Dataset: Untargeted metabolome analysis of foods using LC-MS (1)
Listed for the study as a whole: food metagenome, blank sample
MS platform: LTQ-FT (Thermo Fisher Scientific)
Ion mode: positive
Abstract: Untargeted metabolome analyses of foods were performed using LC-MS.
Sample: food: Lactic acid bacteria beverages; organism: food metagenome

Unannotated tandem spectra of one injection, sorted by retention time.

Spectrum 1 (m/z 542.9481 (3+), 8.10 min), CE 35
435.097 88
443.256 54
461.118 101
471.292 457
477.181 54
483.338 99
489.315 109
497.324 77
515.205 67
519.227 226
525.218 464
525.830 78
530.648 81
531.286 999

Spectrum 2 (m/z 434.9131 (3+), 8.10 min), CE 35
311.890 171
332.214 71
380.527 140
381.229 212
388.981 76
392.966 50
407.120 205
417.230 762
423.271 999
544.521 40
561.105 48
570.088 113
579.132 59
622.555 78

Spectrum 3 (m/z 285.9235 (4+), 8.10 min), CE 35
234.690 205
251.376 439
254.067 382
260.451 106
270.343 168
274.801 129
277.388 999
311.884 469
326.404 528
332.392 228
338.395 451
380.372 156
382.352 89
429.574 96

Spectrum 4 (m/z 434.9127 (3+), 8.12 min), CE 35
311.846 190
380.431 118
381.233 206
389.081 86
393.155 85
407.178 311
411.161 57
417.228 999
423.208 990
544.556 58
570.116 118
570.921 74
622.408 58
681.528 71

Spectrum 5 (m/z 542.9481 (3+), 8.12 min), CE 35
435.130 110
461.263 167
465.302 63
471.349 414
477.213 51
483.117 83
489.337 81
497.250 87
509.196 39
515.365 102
519.277 259
525.259 519
531.243 999
733.104 31

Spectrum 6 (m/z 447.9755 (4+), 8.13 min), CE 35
394.241 262
403.226 84
407.695 96
434.812 285
439.272 510
471.182 73
489.353 66
515.267 86
519.322 82
525.371 294
530.979 220
531.594 245
537.298 945
543.305 999

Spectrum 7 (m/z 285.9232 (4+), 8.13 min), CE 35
234.607 172
251.315 626
253.965 600
260.474 117
270.413 183
274.788 176
277.475 999
311.884 617
326.417 591
332.430 285
338.426 554
380.298 136
382.359 123
429.350 142

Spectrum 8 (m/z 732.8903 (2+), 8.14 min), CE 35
560.421 76
562.593 71
571.118 612
583.331 147
607.228 93
610.011 273
616.170 279
625.097 836
625.852 123
634.040 203
664.041 153
706.139 317
715.139 999
724.139 256

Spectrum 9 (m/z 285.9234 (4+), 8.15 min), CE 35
234.638 277
251.308 541
254.004 481
260.156 121
270.309 123
274.819 161
277.404 999
311.879 629
326.515 723
332.487 302
338.566 607
380.511 224
382.326 187
429.484 96

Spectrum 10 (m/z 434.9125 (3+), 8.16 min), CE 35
311.702 101
312.379 47
380.436 121
381.240 145
389.116 109
392.691 50
395.164 50
407.190 288
417.351 700
423.167 999
544.435 56
570.375 140
579.460 49
681.501 66

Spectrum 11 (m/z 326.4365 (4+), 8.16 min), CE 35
286.238 94
305.749 141
313.209 275
317.701 999

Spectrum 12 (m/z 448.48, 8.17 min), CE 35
366.047 47
386.871 64
389.776 312
394.244 578
395.175 57
403.135 69
407.751 286
410.719 55
430.338 147
434.943 576
439.204 999
439.981 126
440.805 78
441.669 63

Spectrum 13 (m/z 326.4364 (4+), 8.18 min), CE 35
286.139 114
305.678 170
313.223 270
317.764 999
381.169 38

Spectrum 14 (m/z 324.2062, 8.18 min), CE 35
212.249 41
268.239 999

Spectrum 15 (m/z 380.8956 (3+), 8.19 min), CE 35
251.212 236
311.821 867
359.836 169
362.781 298
367.042 496
369.656 214
371.579 294
429.541 210
447.247 419
453.048 999
453.927 168
488.936 668
489.553 229
519.390 619

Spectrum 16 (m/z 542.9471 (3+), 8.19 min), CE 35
435.258 114
461.252 106
465.477 39
471.069 248
471.755 67
483.339 64
489.035 60
497.264 69
509.335 41
513.350 58
515.060 76
519.313 150
525.369 417
531.313 999

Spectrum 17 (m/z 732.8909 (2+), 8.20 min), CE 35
570.870 146
571.512 157
582.877 143
609.920 167
616.330 170
624.981 639
625.637 260
643.370 220
652.063 130
663.796 104
664.437 96
705.837 258
715.069 999
724.017 111

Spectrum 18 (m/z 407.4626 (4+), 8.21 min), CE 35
353.621 94
382.320 35
386.696 85
389.651 124
394.126 327
398.603 390
435.144 50
439.037 37
461.216 127
465.212 69
471.224 283
477.110 389
483.130 863
489.236 999

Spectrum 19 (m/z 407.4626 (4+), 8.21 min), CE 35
346.112 45
353.764 170
362.605 78
382.373 52
389.813 202
394.180 344
398.698 578
461.257 143
465.598 52
471.280 333
477.179 615
483.294 999
489.193 935
489.901 66

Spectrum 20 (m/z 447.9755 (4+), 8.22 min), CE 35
386.835 87
389.754 171
394.263 398
398.834 139
407.713 94
434.689 228
439.141 543
471.352 131
477.027 97
515.211 105
525.060 312
531.254 864
537.155 873
543.176 999

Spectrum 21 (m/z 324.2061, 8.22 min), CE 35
268.230 999

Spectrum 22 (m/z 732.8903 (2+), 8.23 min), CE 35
562.191 147
570.948 367
595.387 105
610.505 215
616.188 244
625.215 999
632.963 98
634.535 188
658.059 110
663.898 111
697.031 110
706.266 324
715.123 914
724.009 305

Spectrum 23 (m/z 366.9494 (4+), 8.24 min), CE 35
341.645 31
346.148 54
349.218 33
353.573 181
358.185 273
423.149 59
429.129 382
435.123 999

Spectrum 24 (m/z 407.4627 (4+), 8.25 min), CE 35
353.697 120
362.765 91
367.164 100
382.288 57
386.631 97
389.625 137
394.161 428
398.707 714
435.055 45
461.271 96
471.251 358
477.211 640
483.126 999
489.177 908

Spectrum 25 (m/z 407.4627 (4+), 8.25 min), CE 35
346.269 38
353.666 128
362.717 71
367.253 69
386.705 77
389.675 76
394.227 320
398.703 551
461.296 58
471.246 211
471.859 36
477.279 459
483.297 825
489.336 999

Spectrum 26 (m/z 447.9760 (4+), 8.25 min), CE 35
394.023 190
398.527 73
403.232 77
407.579 114
430.259 117
434.722 358
439.226 251
489.177 61
515.230 120
518.908 60
525.307 183
531.144 379
537.167 589
543.131 999

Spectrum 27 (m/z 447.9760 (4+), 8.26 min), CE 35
386.940 57
389.643 85
394.257 235
407.611 62
430.515 60
434.685 260
439.248 403
471.292 109
515.245 85
519.307 86
525.208 258
531.239 510
537.239 831
543.280 999

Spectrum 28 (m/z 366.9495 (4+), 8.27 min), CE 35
346.075 41
349.195 45
353.562 166
358.065 281
423.108 54
429.143 340
435.103 999

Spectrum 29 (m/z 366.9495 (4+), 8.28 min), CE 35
346.207 59
349.150 32
353.626 213
358.136 332
423.216 45
429.175 306
435.184 999

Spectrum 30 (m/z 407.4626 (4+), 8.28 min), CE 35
353.788 110
362.601 99
367.063 73
386.568 90
389.600 179
394.142 327
394.758 40
398.663 656
461.240 90
465.377 50
471.246 296
477.173 524
483.238 947
489.166 999

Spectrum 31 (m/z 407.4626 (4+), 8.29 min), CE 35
353.711 86
358.210 37
362.695 88
367.082 57
382.203 32
389.624 140
394.231 324
398.704 666
439.342 32
461.228 87
471.178 246
477.267 458
483.316 912
489.203 999

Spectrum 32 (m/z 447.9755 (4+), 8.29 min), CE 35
382.234 55
386.563 91
389.609 105
394.081 228
403.066 55
430.187 88
434.713 310
439.174 299
471.228 99
519.239 61
525.313 275
531.147 630
537.162 753
543.154 999

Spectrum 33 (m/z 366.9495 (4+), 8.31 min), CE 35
313.085 31
346.101 42
353.648 185
358.054 281
422.962 34
429.134 258
435.128 999

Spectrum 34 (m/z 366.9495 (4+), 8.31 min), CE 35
349.287 41
353.677 191
358.113 318
381.031 32
423.198 32
429.168 322
435.239 999

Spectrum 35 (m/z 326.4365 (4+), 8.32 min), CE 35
286.056 139
289.201 43
305.603 212
308.677 38
313.126 322
317.597 999
358.313 32
362.778 35
380.957 39

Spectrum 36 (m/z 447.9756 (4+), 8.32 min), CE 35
386.788 94
389.610 149
394.184 329
398.861 82
403.298 118
426.961 75
434.755 203
439.313 481
471.091 73
515.314 93
525.223 288
531.270 514
537.282 925
543.418 999

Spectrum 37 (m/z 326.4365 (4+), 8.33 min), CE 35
286.223 117
305.829 144
308.653 63
313.221 290
317.674 999

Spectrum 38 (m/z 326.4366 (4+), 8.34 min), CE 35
286.131 120
289.078 31
305.573 210
313.126 258
317.576 999

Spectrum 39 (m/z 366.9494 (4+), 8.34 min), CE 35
346.191 50
349.201 38
353.656 191
358.143 389
381.053 39
423.223 44
429.177 326
435.173 999
435.815 50

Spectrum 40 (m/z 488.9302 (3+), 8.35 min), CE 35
380.974 272
406.939 164
407.547 144
417.174 511
434.752 190
435.420 95
461.066 88
471.206 423
475.184 75
477.223 999
597.170 78
643.132 123
651.154 88
652.226 168

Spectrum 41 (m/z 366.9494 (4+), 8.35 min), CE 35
322.141 30
346.231 65
353.720 151
358.186 314
423.243 50
429.248 304
435.235 999

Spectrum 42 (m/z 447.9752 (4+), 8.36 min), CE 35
389.925 116
394.296 284
403.271 94
407.574 98
434.693 252
439.344 372
515.340 87
519.353 69
525.202 256
525.819 67
531.229 619
537.228 999
537.877 66
543.213 925

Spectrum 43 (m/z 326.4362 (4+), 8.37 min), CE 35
286.111 79
305.610 149
313.097 250
317.577 999
362.660 43
367.118 40
381.036 53

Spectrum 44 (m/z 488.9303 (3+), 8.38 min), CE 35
380.409 70
381.108 213
407.033 250
417.165 449
423.173 99
429.098 77
435.085 254
461.196 82
465.117 67
471.165 365
475.430 89
477.124 999
643.248 90
652.159 141

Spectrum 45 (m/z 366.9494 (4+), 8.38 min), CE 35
349.239 51
353.714 195
358.249 322
417.348 32
423.189 38
429.132 262
429.860 57
435.206 999

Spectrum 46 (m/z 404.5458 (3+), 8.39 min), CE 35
296.847 53
322.727 234
332.794 137
338.714 208
344.623 181
350.598 93
370.962 48
380.664 82
386.661 161
392.671 999
444.502 181
507.322 60
516.281 49
525.495 146

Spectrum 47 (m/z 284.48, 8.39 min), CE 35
109.993 39
155.980 37
183.080 62
235.146 157
244.232 999
253.202 95
263.898 42
266.198 51

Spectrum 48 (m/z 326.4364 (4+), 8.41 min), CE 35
286.094 90
288.971 50
305.703 179
308.729 44
313.164 240
317.604 999
380.912 38

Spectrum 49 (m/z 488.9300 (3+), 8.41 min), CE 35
380.357 155
381.136 171
407.172 342
417.171 609
423.460 109
429.489 102
435.033 195
446.975 144
465.137 102
471.227 349
475.197 104
477.134 999
477.770 134
643.338 99

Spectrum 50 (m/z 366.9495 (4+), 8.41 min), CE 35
346.227 57
349.093 49
353.846 159
358.148 344
423.240 35
429.258 249
435.243 999

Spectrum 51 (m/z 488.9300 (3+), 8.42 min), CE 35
380.674 232
381.321 134
407.043 145
417.258 591
429.239 90
435.017 197
461.243 82
465.214 178
471.380 445
477.292 999
479.662 117
591.179 84
651.499 110
652.218 152

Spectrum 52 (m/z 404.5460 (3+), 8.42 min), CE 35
296.653 100
322.757 111
332.814 207
338.694 192
344.702 136
350.754 101
386.684 286
392.667 999
393.512 51
444.434 197
507.342 44
516.349 96
525.368 66
526.057 42

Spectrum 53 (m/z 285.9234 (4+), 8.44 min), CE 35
234.828 269
245.056 134
251.240 688
254.087 573
260.161 144
270.292 235
274.732 232
277.408 954
311.849 999
326.360 644
332.457 278
338.400 633
380.474 318
382.429 196

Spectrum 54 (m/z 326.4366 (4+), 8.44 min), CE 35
286.135 87
298.203 36
305.649 181
313.111 292
317.641 999
380.917 52

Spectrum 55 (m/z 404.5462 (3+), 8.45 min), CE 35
296.735 85
322.773 156
332.744 49
344.699 143
350.748 67
380.844 205
386.728 269
392.743 999
444.452 78
483.543 39
484.470 46
507.679 43
516.340 78
525.608 190

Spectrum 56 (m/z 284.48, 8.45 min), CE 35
110.028 60
156.103 31
183.137 77
207.128 44
228.095 49
235.120 126
236.181 31
244.216 999
253.142 81
263.853 56
273.075 55

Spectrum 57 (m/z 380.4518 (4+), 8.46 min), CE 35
311.736 137
335.709 66
362.548 116
367.185 231
369.129 90
371.649 372
399.308 88
435.406 58
441.153 117
447.000 402
453.136 999
489.163 114
498.058 63
519.472 71

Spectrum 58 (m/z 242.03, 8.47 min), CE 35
200.910 999
203.079 68
214.002 44

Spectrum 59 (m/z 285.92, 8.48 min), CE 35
110.021 76
129.924 103
147.006 138
231.117 192
243.858 128
245.015 167
251.193 999
251.880 169
254.002 499
255.219 46
260.244 152
261.865 60
270.281 82
271.203 43

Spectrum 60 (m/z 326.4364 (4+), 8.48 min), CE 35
286.184 116
305.623 153
308.702 31
313.201 284
317.620 999
381.091 47

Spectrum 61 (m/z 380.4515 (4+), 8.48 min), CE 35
311.888 100
359.475 78
362.596 191
367.213 251
368.797 57
371.672 658
435.221 65
441.410 89
446.998 578
447.599 359
453.261 999
489.166 140
519.449 91
622.465 48

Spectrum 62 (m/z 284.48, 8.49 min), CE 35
179.978 31
235.073 158
244.273 999
253.137 95
266.162 51
267.191 32
269.265 153
272.945 61

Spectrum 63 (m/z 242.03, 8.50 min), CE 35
81.065 54
180.028 158
200.852 999
214.118 35
218.180 55
239.157 41

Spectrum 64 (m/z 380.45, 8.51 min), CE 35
251.277 193
311.761 284
317.250 122
330.997 148
338.652 86
339.942 214
343.927 83
358.107 94
359.727 87
362.677 488
364.262 83
366.182 92
367.103 999
369.309 110

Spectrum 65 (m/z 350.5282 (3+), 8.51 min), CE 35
296.605 74
322.661 195
332.679 144
338.641 999
341.384 36
444.377 45

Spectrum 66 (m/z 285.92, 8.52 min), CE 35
129.006 94
130.067 107
146.978 266
210.998 85
231.163 161
238.809 99
244.015 153
245.204 466
246.938 105
247.759 84
248.841 112
254.095 999
267.079 94
274.850 589

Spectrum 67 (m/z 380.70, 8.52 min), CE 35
254.251 41
311.830 398
317.057 52
326.852 88
331.260 58
335.703 254
340.175 160
355.190 44
357.869 120
360.147 90
365.203 83
367.229 999
368.457 108
369.369 139

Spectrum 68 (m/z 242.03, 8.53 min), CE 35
200.886 999

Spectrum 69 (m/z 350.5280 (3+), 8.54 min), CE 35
296.665 81
322.653 219
332.711 194
337.638 33
338.653 999
341.407 102
444.291 37

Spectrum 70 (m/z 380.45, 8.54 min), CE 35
242.773 55
251.270 66
302.338 101
311.774 313
317.200 215
319.007 114
320.128 48
326.326 104
338.052 72
339.051 102
340.062 105
353.420 113
364.724 109
367.144 999

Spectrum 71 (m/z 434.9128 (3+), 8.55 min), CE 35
312.360 94
332.301 206
375.234 117
380.648 220
389.120 129
393.258 336
417.102 999
423.008 960
423.614 451
426.001 158
525.151 155
543.064 146
571.537 105
681.525 101

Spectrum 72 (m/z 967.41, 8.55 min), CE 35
900.576 383
949.179 999

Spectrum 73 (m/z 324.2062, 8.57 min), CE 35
268.163 999

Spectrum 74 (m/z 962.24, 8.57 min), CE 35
373.470 298
825.821 999

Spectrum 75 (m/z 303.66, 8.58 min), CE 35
254.262 65
258.832 54
262.116 71
262.917 448
275.056 48
276.777 76
278.246 56
280.756 34
286.286 38
287.271 41
290.326 291
291.312 138
294.746 999
298.269 61

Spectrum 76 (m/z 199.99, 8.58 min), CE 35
158.959 999
171.009 37
176.976 40
182.196 41
191.139 75

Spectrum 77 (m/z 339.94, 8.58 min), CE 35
299.855 36
316.219 35
317.343 65
319.110 112
322.123 96
331.016 999

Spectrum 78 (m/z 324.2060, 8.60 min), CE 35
212.108 40
268.164 999

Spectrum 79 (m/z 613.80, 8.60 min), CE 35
330.323 175
435.443 468
454.981 328
486.979 418
532.545 158
543.029 141
550.219 573
586.865 999
595.849 552
608.201 141

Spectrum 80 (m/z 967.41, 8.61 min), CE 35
466.532 94
960.825 999

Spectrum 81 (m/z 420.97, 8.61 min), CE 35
351.819 202
375.322 548
376.122 753
379.777 255
400.758 345
401.446 133
403.155 239
409.177 33
411.234 130
412.214 999
414.483 85
417.014 97

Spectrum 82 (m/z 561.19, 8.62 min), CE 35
448.479 292
459.077 511
491.032 260
502.446 303
506.664 337
507.319 260
511.614 665
515.388 340
520.233 281
531.112 265
543.043 506
543.816 289
547.230 679
548.977 999

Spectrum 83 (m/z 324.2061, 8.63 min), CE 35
212.108 31
268.226 999

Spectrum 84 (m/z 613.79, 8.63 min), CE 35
350.237 418
397.900 392
452.157 157
540.192 137
543.381 467
567.187 408
572.574 154
595.421 999
596.033 97

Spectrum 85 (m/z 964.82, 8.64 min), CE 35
946.944 999

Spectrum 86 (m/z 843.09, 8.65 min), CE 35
670.453 999

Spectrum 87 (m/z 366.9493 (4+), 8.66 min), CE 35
322.088 32
341.674 42
346.198 112
353.659 167
357.427 38
358.192 335
417.409 35
423.249 38
429.099 259
435.109 999

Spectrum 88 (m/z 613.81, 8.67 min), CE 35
467.499 214
485.504 770
517.993 943
578.075 999
588.649 713

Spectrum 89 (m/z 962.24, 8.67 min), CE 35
844.567 999
940.318 121
943.671 815

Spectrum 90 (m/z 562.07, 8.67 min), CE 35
435.482 274
439.366 248
479.431 210
483.934 612
490.200 320
511.823 440
524.753 208
537.446 281
538.395 410
543.372 276
547.762 216
549.695 999
550.600 257
552.038 413

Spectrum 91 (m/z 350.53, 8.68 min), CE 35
318.759 65
320.089 42
322.682 210
338.654 999
342.144 39
